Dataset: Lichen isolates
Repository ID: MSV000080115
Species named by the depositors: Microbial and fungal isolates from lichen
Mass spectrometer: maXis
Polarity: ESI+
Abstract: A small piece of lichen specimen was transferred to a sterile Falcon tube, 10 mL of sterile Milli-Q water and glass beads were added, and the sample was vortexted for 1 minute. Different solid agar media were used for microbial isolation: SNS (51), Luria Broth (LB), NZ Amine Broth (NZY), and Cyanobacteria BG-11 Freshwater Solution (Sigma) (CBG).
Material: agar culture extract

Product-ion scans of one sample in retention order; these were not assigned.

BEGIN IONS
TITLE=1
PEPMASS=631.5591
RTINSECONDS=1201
101.0002 7
158.9633 18
184.8905 8
190.1529 6
226.9509 100
227.2778 8
277.9869 7
300.2644 10
362.9268 33
430.9097 56
446.8850 8
498.8991 13
561.4469 9
563.4622 53
564.4667 36
566.8782 8
628.7609 9
629.3924 7
END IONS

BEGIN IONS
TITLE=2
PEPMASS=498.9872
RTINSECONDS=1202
90.9767 5
100.0682 5
121.8395 5
137.1444 5
158.9627 24
159.9695 8
226.9502 100
294.9401 6
309.0160 5
362.9252 22
427.2721 4
430.9112 12
442.3063 5
445.2704 4
455.3148 13
495.8463 6
496.3194 7
496.8181 6
END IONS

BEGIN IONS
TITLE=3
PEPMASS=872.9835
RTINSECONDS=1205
158.9588 16
158.9757 12
226.9507 100
227.9499 17
294.9512 19
362.9264 90
430.9136 74
441.2938 26
442.3095 13
455.3078 22
456.3077 13
498.9061 21
553.9863 10
563.4580 11
566.8889 26
634.8715 14
702.8600 17
743.6614 11
END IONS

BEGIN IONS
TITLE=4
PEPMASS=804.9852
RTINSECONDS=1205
158.9644 11
226.9496 100
265.9590 12
294.9405 14
301.1399 10
302.1458 9
362.9246 39
370.0113 8
430.9148 31
431.9214 14
441.3036 10
465.2223 16
498.9047 10
566.8922 15
634.8774 11
635.9025 8
702.8610 9
770.8469 11
END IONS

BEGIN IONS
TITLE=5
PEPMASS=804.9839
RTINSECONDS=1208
140.9601 6
158.9612 13
226.9501 100
228.9577 10
263.0953 6
294.9326 11
301.1481 8
353.2533 6
362.9251 47
430.9122 47
432.9140 10
498.8963 18
499.8897 7
563.4534 6
566.8839 18
635.8695 9
702.8703 11
770.8500 15
END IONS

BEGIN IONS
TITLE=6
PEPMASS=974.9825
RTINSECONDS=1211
158.9608 14
226.9512 100
242.9283 12
294.9414 13
295.9416 11
362.9236 49
363.9254 10
430.9121 37
431.9222 9
471.2924 10
498.8976 18
566.8842 23
634.8758 11
702.8625 10
703.8523 8
770.8536 16
838.8435 23
906.8195 20
END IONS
